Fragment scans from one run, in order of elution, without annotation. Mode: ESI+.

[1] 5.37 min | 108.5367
strong (>30%): 87.0028 94.0114 95.0145 96.0094 97.0310 106.0319 107.0189

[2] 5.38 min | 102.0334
strong (>30%): 79.0182 88.0229 97.0230 99.0329
medium (5-30%): 79.0838 85.0316 85.9508 91.0300
weak (<5%): 100.0028

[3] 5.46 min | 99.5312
strong (>30%): 87.0059 88.0209 89.0021 95.9041 96.0093 97.0289

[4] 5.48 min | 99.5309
strong (>30%): 80.9726 97.0304

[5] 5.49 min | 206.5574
strong (>30%): 105.0335 125.9873 195.0509
medium (5-30%): 106.0359 106.0974 113.0561 139.1545 141.0536 149.0943 160.9899 165.1127 171.1033 179.0023 179.0289 180.0038 183.0791 184.1864 188.0924 189.9704 191.1148 194.1225 195.1210 196.0469 196.0761 196.1053 197.0126 199.0256 200.9770 204.0550

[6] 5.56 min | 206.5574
strong (>30%): 105.0333 160.9920 195.0491
medium (5-30%): 81.0693 82.0101 82.9599 84.9583 106.0333 111.0002 117.0203 121.9797 124.0437 135.1105 143.9945 148.0837 150.9919 165.1143 167.0113 177.0341 179.0028 180.0013 186.0386 196.0524 196.9444 197.0085 200.0677 201.0250 204.0567 205.0557

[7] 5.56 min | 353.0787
strong (>30%): 105.0317 123.9751 149.0594 162.0031 249.0401 285.1382 295.0734 311.1241 315.0766 353.0804
medium (5-30%): 90.0595 113.8843 114.0923 128.1471 152.0880 175.1266 200.1071 226.1062 229.1327 242.1018 245.2270 251.1278 261.1248 277.0020 277.1410 279.2268 285.0543 307.2767 313.1860 313.3215 317.2826 323.3065 331.2988 349.2236 351.1136 351.2114

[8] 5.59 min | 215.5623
strong (>30%): 105.0330 154.0976 178.9995 195.0474
medium (5-30%): 135.0664 145.1010 154.1840 157.0934 172.0746 180.0170 185.9226 197.0083 202.9688 211.9979

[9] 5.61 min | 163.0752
strong (>30%): 105.0330 106.0358 122.0762 143.9943 163.0773
medium (5-30%): 116.9814

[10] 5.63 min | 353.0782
strong (>30%): 151.1038 160.9873 163.0244 163.0701 167.1063 178.9943 199.0424 216.1024 237.1405 263.0912 273.0847 277.2169 295.1996 303.1951 311.1221 313.1826 313.2097 315.3623 318.2393 331.1936 335.1819 335.2511 335.2875 337.1942 351.1282 351.1767 351.2198
medium (5-30%): 284.2691 289.2451 319.2118 324.9636 334.3053 336.1910

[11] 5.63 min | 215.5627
strong (>30%): 105.0331 130.0763 131.0668 137.9632 160.9873 164.9569 175.0949 177.0419 204.1433 206.9452

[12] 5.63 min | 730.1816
strong (>30%): 416.0657 434.0756 435.0829
medium (5-30%): 121.9226 125.0977 179.0016 181.0028 185.0184 187.1066 211.0785 247.0890 265.1365 295.1552 337.1139 349.1045 358.0505 362.3484 373.0880 373.2224 389.0541 399.0667 416.2160 417.0690 418.0699 432.2869 433.9502 436.0737 475.1019 516.2681 571.1401 578.0696 578.7581 600.6964 642.7640 727.3166 730.1745

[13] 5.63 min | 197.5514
strong (>30%): 105.0319 160.9936
medium (5-30%): 105.0514 106.0367 109.1042 110.0074 115.9580 144.0588 145.0796 150.0791 161.0479 161.9980 163.0194 180.0092 180.9413 181.0055 186.1126 194.7961 195.0481
weak (<5%): 189.0398

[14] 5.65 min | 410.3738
strong (>30%): 410.3761
medium (5-30%): 94.0672 97.0995 152.0683 161.1312 179.0014 180.9868 182.0047 182.0422 191.1423 219.1115 229.1988 238.1305 242.2192 249.0839 252.0863 255.0941 266.2092 279.2532 293.2728 317.2364 322.3056 327.2112 333.3120 334.0909 358.3025 358.6829 359.2480 367.3766 373.2071 376.3264 377.3320 380.1372 380.1992 391.1944 393.3476

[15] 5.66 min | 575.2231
strong (>30%): 261.1077 337.1048
medium (5-30%): 189.1136 201.1461 215.1390 233.0769 233.1012 242.9438 245.1366 259.0965 260.0430 261.1407 262.1043 270.1554 298.2065 335.2039 336.2640 337.1409 338.1077 339.1123 365.1428 381.1418 383.7235 392.2686 398.7213 411.1959 413.0444 427.1769 466.2253 483.0132 515.2523 528.6334 536.7601 555.3103 568.1886 572.3611

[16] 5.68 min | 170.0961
strong (>30%): 170.0969
medium (5-30%): 93.0711 107.0848 116.0523 143.9945 155.9147 162.0487 164.0645 166.9805
weak (<5%): 157.0289 167.8552

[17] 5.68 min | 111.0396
strong (>30%): 78.0019 79.0186 88.0220 88.0407 89.0004 96.0055 99.0109

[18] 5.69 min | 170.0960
strong (>30%): 170.0954
medium (5-30%): 88.9478 91.0565 92.0457 92.9483 128.9879 129.0985 151.0818 152.1075 158.0844 162.0283
weak (<5%): 85.0444 151.1331

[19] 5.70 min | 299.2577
strong (>30%): 83.0909 95.0842 95.1017 111.1196 112.0731 125.0999 137.0749 140.0589 141.1257 150.1327 155.1261 167.1474 179.1832 182.0529 182.1683 202.0070 209.0787 221.2237 222.2244 229.1055 240.2490 242.1171 245.2341 246.1586 251.0142 257.2538 258.2762 258.9924 261.2113 269.0813 275.0958 278.1446 281.2502 282.1312 282.2711 288.1630

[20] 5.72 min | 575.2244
strong (>30%): 337.1056 338.1085 365.1361
medium (5-30%): 111.0840 151.1088 171.1008 193.1211 211.0931 258.2782 261.1142 262.1016 262.1687 263.0688 267.2029 275.1521 276.0069 299.2203 302.1922 316.2387 332.1823 339.1139 340.8772 341.0241 369.2196 385.1465 388.9877 432.0557 462.1946 470.1963 480.0946 486.1208 511.2618 531.7192 539.3425 557.3787 561.1495

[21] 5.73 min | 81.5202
strong (>30%): 79.0165 79.1616 79.5180
medium (5-30%): 79.0926

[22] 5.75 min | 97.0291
strong (>30%): 89.5884

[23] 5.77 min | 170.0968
strong (>30%): 170.0966
medium (5-30%): 93.0518 114.9496 128.0165 131.9309 141.1268 153.0924 159.0658
weak (<5%): 92.0476 130.9052 167.7984

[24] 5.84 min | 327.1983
strong (>30%): 105.0332 105.0689 109.0940 113.0245 116.0845 123.0780 147.1225 149.0559 167.0680 171.1010 172.1037 177.1639 183.0471 185.0241 191.0161 192.1913 213.0883 250.2591 254.0983 268.1237 268.2626 269.9597 276.1293 277.1346 280.2346 284.0483 284.3064 285.2780 295.1761 304.0374 305.0992 309.2492 314.1564 316.1259 317.3430 327.2011

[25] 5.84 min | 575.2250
strong (>30%): 261.1103 337.1064 365.1332
medium (5-30%): 126.8451 133.0846 163.0729 171.0984 199.1269 207.7902 247.0738 265.1402 269.2056 297.1572 302.1648 302.7595 309.0779 338.1071 349.1867 377.8347 395.0976 402.1832 402.2351 410.1368 419.1649 425.2354 437.2539 445.3439 462.0668 480.2562 498.6857 510.1569 515.2394 516.7479 533.3438 537.2675 538.3004

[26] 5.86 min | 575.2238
strong (>30%): 313.2725 337.1026 365.1360 366.1399
medium (5-30%): 159.1112 163.0755 164.2123 172.0951 236.9908 241.0544 249.0810 261.1106 262.1057 317.2262 322.9637 333.0383 338.1065 339.2533 357.2164 364.0805 405.2032 415.3351 419.1241 437.1998 439.6518 445.6964 481.2675 483.1448 501.2018 516.1198 517.1547 520.3290 529.6631 555.2703 572.7385 573.3594

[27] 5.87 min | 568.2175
strong (>30%): 109.0649 115.0628 139.0773 165.0746 172.0984 181.0860 182.0934 183.0256 225.0940 261.1089 264.0600 296.1983 337.1007 339.2130 355.2088 355.2350 365.1347 485.5514 488.3022 513.9991 516.7659 537.4795 549.4047 566.2787
medium (5-30%): 105.0332 193.1627 247.0956 251.1248 254.1026 273.0128 295.8494 313.2866 338.1130 357.1337 367.1332 487.7005

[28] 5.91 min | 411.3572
strong (>30%): 411.3564
medium (5-30%): 83.0485 101.0713 121.0285 127.1092 127.1272 133.0889 142.1316 144.1137 151.9113 165.1663 166.8159 184.0811 199.1125 207.8614 212.2557 221.2296 223.1618 231.2107 276.9852 295.1995 297.2334 321.1292 326.0396 331.2333 333.3160 343.0534 351.1803 352.4109 371.1601 372.0594 374.2024 377.6872 394.7097 396.1488 405.1624

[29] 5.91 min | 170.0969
strong (>30%): 97.0622 146.0323 148.0231 170.0964
medium (5-30%): 160.0452

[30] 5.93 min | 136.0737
strong (>30%): 136.0738
medium (5-30%): 119.0485

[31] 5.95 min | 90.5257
strong (>30%): 79.0186 87.5061 88.0241 89.0228 90.5242
medium (5-30%): 81.5210 88.8297
weak (<5%): 79.1403

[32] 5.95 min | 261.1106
strong (>30%): 228.1599 261.1138
medium (5-30%): 97.9910 101.0613 101.9487 116.0030 121.0701 131.0486 143.9968 148.0909 177.9399 185.1077 199.0958 202.1201 204.0241 204.9281 205.0192 213.9276 217.1061 217.1617 218.1297 227.1177 228.1315 229.0754 230.1087 237.1712 239.0887 249.1655

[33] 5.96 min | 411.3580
strong (>30%): 81.0764 97.1210 104.1100 107.0916 112.0500 114.0944 124.0348 135.1174 147.1188 155.1063 159.0959 171.0695 178.9996 212.0850 233.0678 245.0619 276.2314 288.1912 288.7045 296.2151 301.1320 327.2256 328.1577 328.1974 339.3261 348.3303 365.1404 368.3504 369.3570 376.3281 377.2278 380.0713 382.2178 392.1742 409.2469 411.3576

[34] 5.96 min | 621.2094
strong (>30%): 337.1043
medium (5-30%): 87.8617 94.0383 130.0899 155.1039 157.1010 177.1292 211.1479 253.9554 257.1177 267.0501 267.2061 269.1792 277.1540 279.2001 294.1928 306.2494 306.9352 307.1566 307.2000 327.1788 331.9554 336.2312 337.1688 338.1101 339.1081 351.1134 365.1335 367.2775 425.3210 437.1494 438.2726 508.5679 511.6843 575.1480 597.8444

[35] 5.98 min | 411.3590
strong (>30%): 103.0498 212.1227 334.6945 376.3223 411.3598
medium (5-30%): 147.0645 155.0370 169.0111 226.2227 237.0488 238.2011 278.2442 284.0849 293.1673 294.2884 296.0509 311.1994 311.2275 321.1758 325.1537 329.0336 333.2085 341.2407 344.9823 351.9783 353.1468 367.3614 369.3571 372.2208 377.2626 392.3435 393.1632 393.2498 394.3585 409.1424 409.3475

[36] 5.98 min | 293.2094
strong (>30%): 107.0539 118.0851 153.0974 173.1013 193.9896 194.1225 197.0085 209.1162 213.0329 213.1026 232.9313 233.0769 236.1497 239.1041 240.9955 262.0830 270.9305
medium (5-30%): 162.0259 279.2201 279.2533

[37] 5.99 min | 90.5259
strong (>30%): 79.0183 88.0235
medium (5-30%): 76.9780

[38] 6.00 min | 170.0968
strong (>30%): 170.0955
medium (5-30%): 95.0843 111.0441 111.0798 115.9987 130.0445 142.0589 159.0533

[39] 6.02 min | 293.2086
strong (>30%): 91.0564 135.0825 293.2066
medium (5-30%): 149.0908 150.1325 154.0827 163.1055 164.0769 169.0573 170.1007 177.0866 179.0685 183.0735 193.1594 235.0079 235.1649 245.1984 248.0052 253.0022 253.1477 257.1460 258.7617 271.0674 273.9919 275.2702 277.2166 278.0845
weak (<5%): 199.1319

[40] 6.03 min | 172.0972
strong (>30%): 87.0434 91.0564 92.9654 95.0841 114.0729 130.0194 136.9328 137.0980 137.9677 140.0658 145.0195 150.0155 153.0872 164.0947 170.0929 172.0992
medium (5-30%): 132.0038 135.1125 144.8831 164.1125

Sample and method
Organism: Homo sapiens
Instrument: maXis (Bruker Daltonics maXis series)
Preparation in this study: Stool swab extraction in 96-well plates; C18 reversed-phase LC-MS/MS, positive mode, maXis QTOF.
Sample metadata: material: human stool
Title: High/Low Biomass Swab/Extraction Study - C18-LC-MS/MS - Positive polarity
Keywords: HighBiomass, LowBiomass
